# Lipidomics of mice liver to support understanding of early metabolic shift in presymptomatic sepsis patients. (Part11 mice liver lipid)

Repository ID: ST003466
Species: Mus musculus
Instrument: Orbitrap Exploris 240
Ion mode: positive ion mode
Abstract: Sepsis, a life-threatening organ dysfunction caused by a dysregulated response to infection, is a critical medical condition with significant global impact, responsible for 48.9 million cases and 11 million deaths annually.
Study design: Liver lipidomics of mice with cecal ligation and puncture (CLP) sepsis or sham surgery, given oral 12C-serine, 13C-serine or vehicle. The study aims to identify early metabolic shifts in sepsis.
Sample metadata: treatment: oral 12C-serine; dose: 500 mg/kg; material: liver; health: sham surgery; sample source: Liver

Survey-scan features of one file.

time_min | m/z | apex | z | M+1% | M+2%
0.54 | 243.183 | 9.3e6 | 2 | 31 | -
0.54 | 485.359 | 6.2e6 | 1 | 28 | -
0.56 | 384.772 | 4.2e6 | 2 | 45 | -
0.57 | 202.180 | 1.5e7 | 1 | 11 | -
0.58 | 316.212 | 2.7e7 | 1 | 17 | -
0.58 | 300.217 | 4.0e6 | - | - | -
0.59 | 599.390 | 9.0e6 | - | - | -
0.59 | 279.116 | 7.5e6 | - | - | -
0.59 | 300.199 | 4.9e6 | - | - | -
0.60 | 221.111 | 5.5e8 | 1 | 13 | 4
0.62 | 238.099 | 2.0e9 | 1 | 14 | 33
0.62 | 207.057 | 8.9e7 | 1 | 13 | 30
0.62 | 220.089 | 5.4e7 | 1 | 17 | 35
0.62 | 202.078 | 4.4e7 | - | - | -
0.62 | 203.086 | 9.7e6 | - | - | -
0.62 | 441.788 | 4.4e6 | - | - | -
0.62 | 240.080 | 4.1e6 | - | - | -
0.62 | 240.113 | 3.2e6 | - | - | -
0.64 | 430.243 | 9.2e6 | - | - | -
0.64 | 224.084 | 5.6e6 | - | - | -
0.64 | 226.081 | 2.8e6 | - | - | -
0.69 | 713.421 | 3.4e6 | 1 | 42 | 10
0.71 | 205.079 | 2.3e7 | 1 | 11 | -
0.72 | 449.348 | 1.2e7 | 1 | 28 | -
0.72 | 393.286 | 6.8e6 | - | - | -
0.72 | 376.259 | 5.1e6 | - | - | -
0.73 | 453.167 | 2.8e7 | 1 | 19 | -
0.73 | 437.193 | 1.7e7 | 1 | 23 | -
0.74 | 415.211 | 6.7e8 | 1 | 26 | 4
0.74 | 488.301 | 3.3e8 | 1 | 31 | 5
0.74 | 460.269 | 2.7e8 | 1 | 28 | 5
0.74 | 432.238 | 2.1e8 | 1 | 28 | 5
0.74 | 474.285 | 5.6e7 | 1 | 30 | 6
0.74 | 846.442 | 3.0e7 | 1 | 53 | 18
0.74 | 458.254 | 2.7e7 | 1 | 29 | -
0.74 | 202.078 | 2.4e7 | 1 | 12 | -
0.74 | 281.138 | 1.9e7 | 1 | 17 | -
0.74 | 652.303 | 1.3e7 | 1 | 40 | 42
0.74 | 397.201 | 1.0e7 | 1 | 25 | -
0.74 | 295.118 | 9.7e6 | 1 | 15 | -
0.74 | 502.316 | 6.4e6 | 1 | 29 | -
0.74 | 867.371 | 5.5e6 | 1 | 52 | -
0.74 | 446.254 | 5.5e6 | 1 | 33 | -
0.74 | 203.086 | 5.0e6 | - | - | -
0.74 | 516.333 | 3.7e6 | 1 | 41 | -
0.74 | 851.397 | 2.9e6 | - | - | -
0.75 | 736.355 | 2.9e6 | - | - | -
0.76 | 250.119 | 3.7e6 | - | - | -
0.87 | 223.064 | 3.8e6 | - | - | -
0.98 | 568.340 | 1.2e8 | 1 | 33 | 7
0.98 | 590.322 | 3.0e6 | 1 | 32 | 8
1.03 | 526.293 | 2.1e7 | 1 | 30 | 6
1.04 | 544.340 | 1.3e8 | 1 | 31 | 6
1.04 | 566.322 | 6.0e6 | 1 | 30 | -
1.05 | 494.324 | 6.3e6 | 1 | 24 | 4
1.07 | 520.340 | 1.5e8 | 1 | 30 | 5
1.07 | 297.082 | 2.9e7 | - | - | -
1.07 | 223.064 | 1.9e7 | - | - | -
1.07 | 389.112 | 1.7e7 | 1 | 31 | 18
1.07 | 299.062 | 1.2e7 | - | - | -
1.07 | 371.101 | 1.1e7 | 1 | 29 | 19
1.07 | 434.170 | 1.1e7 | 1 | 31 | 19
1.07 | 298.082 | 6.4e6 | - | - | -
1.07 | 542.322 | 5.1e6 | 1 | 35 | -
1.07 | 411.094 | 4.8e6 | 1 | 32 | 20
1.07 | 427.068 | 4.7e6 | 1 | 29 | 26
1.07 | 202.078 | 4.5e6 | 1 | 13 | -
1.07 | 299.078 | 4.3e6 | 1 | 13 | -
1.07 | 570.356 | 3.6e6 | 1 | 34 | -
1.07 | 225.043 | 3.1e6 | - | - | -
1.07 | 281.051 | 3.0e6 | - | - | -
1.08 | 502.293 | 1.4e7 | 1 | 24 | 5
1.11 | 478.293 | 3.0e6 | 1 | 30 | 5
1.17 | 546.355 | 1.4e7 | 1 | 30 | 6
1.32 | 522.355 | 2.4e7 | 1 | 27 | 6
1.33 | 496.340 | 2.3e8 | 1 | 27 | 4
1.33 | 518.322 | 8.8e6 | 1 | 24 | -
1.33 | 634.291 | 4.3e6 | 1 | 30 | 7
1.40 | 454.293 | 1.0e7 | 1 | 27 | 4
1.40 | 529.399 | 9.5e6 | 1 | 29 | 6
1.41 | 463.131 | 1.4e8 | 1 | 42 | 26
1.41 | 371.101 | 6.7e7 | 1 | 31 | 18
1.41 | 297.082 | 5.7e7 | - | - | -
1.41 | 508.188 | 5.3e7 | 1 | 43 | 28
1.41 | 445.120 | 5.3e7 | 1 | 38 | 24
1.41 | 223.064 | 4.8e7 | - | - | -
1.41 | 480.157 | 3.0e7 | 1 | 40 | 25
1.41 | 522.355 | 2.3e7 | 1 | 30 | -
1.41 | 299.062 | 2.3e7 | - | - | -
1.41 | 298.082 | 1.3e7 | - | - | -
1.41 | 501.087 | 1.1e7 | 1 | 49 | 39
1.41 | 299.078 | 7.8e6 | 1 | 15 | -
1.41 | 355.070 | 7.6e6 | 1 | 33 | 19
1.41 | 224.063 | 6.6e6 | 1 | 11 | -
1.41 | 522.204 | 6.5e6 | 1 | 45 | 24
1.41 | 225.043 | 6.1e6 | - | - | -
1.41 | 281.051 | 5.6e6 | 1 | 17 | 16
1.41 | 225.060 | 4.3e6 | - | - | -
1.41 | 300.061 | 4.2e6 | - | - | -
1.41 | 467.125 | 3.5e6 | 1 | 21 | -
1.41 | 301.058 | 3.3e6 | 1 | 10 | -
1.41 | 429.089 | 3.0e6 | 1 | 43 | 19
1.42 | 485.113 | 1.5e7 | 1 | 45 | 27
1.42 | 202.078 | 8.4e6 | 1 | 11 | -
1.47 | 480.309 | 7.8e6 | 1 | 27 | 5
1.90 | 524.371 | 6.6e7 | 1 | 30 | 5
2.00 | 554.176 | 3.8e8 | 1 | 50 | 33
2.00 | 371.101 | 3.2e8 | 1 | 30 | 17
2.00 | 537.149 | 9.4e7 | 1 | 48 | 31
2.00 | 519.139 | 3.4e7 | 1 | 41 | 31
2.00 | 355.070 | 2.3e7 | 1 | 26 | 16
2.00 | 202.078 | 1.6e7 | 1 | 11 | -
2.00 | 223.064 | 1.3e7 | - | - | -
2.00 | 575.105 | 1.2e7 | 1 | 52 | 38
2.00 | 596.223 | 1.2e7 | 1 | 54 | 28
2.00 | 559.131 | 9.5e6 | 1 | 52 | 30
2.00 | 297.082 | 4.3e6 | 1 | 31 | -
2.00 | 225.043 | 4.2e6 | - | - | -
2.00 | 375.094 | 3.5e6 | - | - | -
2.00 | 315.093 | 3.4e6 | 1 | 27 | -
2.00 | 225.061 | 2.7e6 | - | - | -
2.01 | 582.207 | 6.3e7 | 1 | 54 | 36
2.01 | 482.324 | 1.3e7 | 1 | 29 | -
2.01 | 445.120 | 4.7e6 | 1 | 46 | 24
2.01 | 299.062 | 3.3e6 | 1 | 21 | 22
2.01 | 568.192 | 3.2e6 | 1 | 48 | 27
2.04 | 284.331 | 3.4e6 | - | - | -
2.16 | 686.574 | 1.1e7 | 1 | 44 | 10
2.16 | 353.266 | 5.8e6 | 1 | 21 | 3
2.16 | 745.514 | 5.2e6 | 1 | 44 | 13
2.16 | 415.237 | 4.0e6 | 1 | 22 | 4
2.17 | 691.529 | 8.8e6 | 1 | 41 | 10
2.22 | 371.101 | 1.5e7 | 1 | 31 | 18
2.23 | 440.410 | 4.4e7 | 1 | 30 | 5
2.91 | 224.063 | 6.0e6 | - | - | -
2.91 | 241.074 | 4.2e6 | - | - | -
2.91 | 635.149 | 3.7e6 | 1 | 61 | -
2.92 | 628.194 | 8.6e8 | 1 | 58 | 41
2.92 | 656.226 | 8.2e7 | 1 | 54 | 37
2.92 | 371.101 | 7.8e7 | 1 | 31 | 19
2.92 | 223.064 | 5.1e7 | - | - | -
2.92 | 611.168 | 4.2e7 | 1 | 58 | 41
2.92 | 202.078 | 2.7e7 | 1 | 12 | -
2.92 | 445.120 | 2.3e7 | 1 | 39 | 26
2.92 | 593.158 | 2.3e7 | 1 | 49 | 34
2.92 | 649.124 | 1.4e7 | 1 | 54 | 48
2.92 | 355.070 | 9.3e6 | 1 | 36 | 24
2.92 | 670.242 | 8.6e6 | 1 | 62 | 47
2.92 | 633.150 | 8.1e6 | - | - | -
2.92 | 203.086 | 6.7e6 | - | - | -
2.92 | 634.153 | 5.9e6 | - | - | -
2.92 | 389.112 | 5.8e6 | 1 | 35 | -
2.92 | 225.060 | 4.5e6 | - | - | -
2.92 | 684.257 | 3.8e6 | 1 | 65 | 56
2.92 | 225.043 | 3.2e6 | - | - | -
2.92 | 642.210 | 2.8e6 | 1 | 41 | 62
3.14 | 381.298 | 1.6e7 | 1 | 24 | 3
3.14 | 742.637 | 1.1e7 | 1 | 47 | 12
3.14 | 801.576 | 5.2e6 | 1 | 51 | 13
3.14 | 443.268 | 3.2e6 | 1 | 23 | 4
3.15 | 747.592 | 6.2e6 | 1 | 42 | 10
3.19 | 614.143 | 4.2e6 | 1 | 52 | 40
3.22 | 445.120 | 2.9e7 | 1 | 42 | 25
3.22 | 522.204 | 2.6e7 | 1 | 46 | 28
3.22 | 550.236 | 2.9e6 | 1 | 48 | 32
3.26 | 554.176 | 6.6e6 | 1 | 50 | 34
3.26 | 519.139 | 4.2e6 | 1 | 47 | 29
3.26 | 582.207 | 3.2e6 | 1 | 54 | 33
3.27 | 468.441 | 2.4e7 | 1 | 31 | 5
3.31 | 371.316 | 7.2e6 | 1 | 24 | 3
3.31 | 393.298 | 2.9e6 | 1 | 23 | 3
3.42 | 371.101 | 8.3e6 | 1 | 31 | 18
3.42 | 478.178 | 7.8e6 | 1 | 43 | 25
3.57 | 538.145 | 3.5e7 | 1 | 49 | 33
3.57 | 521.118 | 2.7e7 | 1 | 48 | 34
3.57 | 566.176 | 4.1e6 | 1 | 52 | 30
3.68 | 532.391 | 4.2e6 | 1 | 37 | 8
3.70 | 540.426 | 6.4e6 | 1 | 36 | -
3.72 | 463.131 | 3.0e6 | - | - | -
3.72 | 710.167 | 2.9e6 | - | - | -
3.72 | 359.028 | 2.8e6 | - | - | -
3.73 | 702.213 | 1.2e9 | 1 | 66 | 52
3.73 | 730.245 | 5.1e7 | 1 | 69 | 50
3.73 | 202.078 | 2.7e7 | 1 | 16 | -
3.73 | 445.120 | 1.9e7 | 1 | 39 | 23
3.73 | 667.176 | 1.8e7 | 1 | 57 | 53
3.73 | 371.101 | 1.4e7 | 1 | 27 | 32
3.73 | 759.277 | 1.3e7 | 1 | 77 | 34
3.73 | 723.142 | 1.3e7 | 1 | 67 | 61
3.73 | 685.187 | 1.2e7 | - | - | -
3.73 | 744.261 | 1.2e7 | 1 | 57 | 59
3.73 | 707.169 | 8.1e6 | 1 | 55 | 46
3.73 | 687.185 | 7.8e6 | 1 | 50 | 23
3.73 | 223.064 | 7.6e6 | - | - | -
3.73 | 315.093 | 6.5e6 | - | - | -
3.73 | 203.086 | 5.8e6 | - | - | -
3.73 | 703.150 | 5.6e6 | 1 | 55 | -
3.73 | 355.070 | 5.1e6 | 1 | 29 | 26
3.73 | 297.082 | 5.0e6 | - | - | -
3.73 | 884.543 | 4.3e6 | 1 | 65 | -
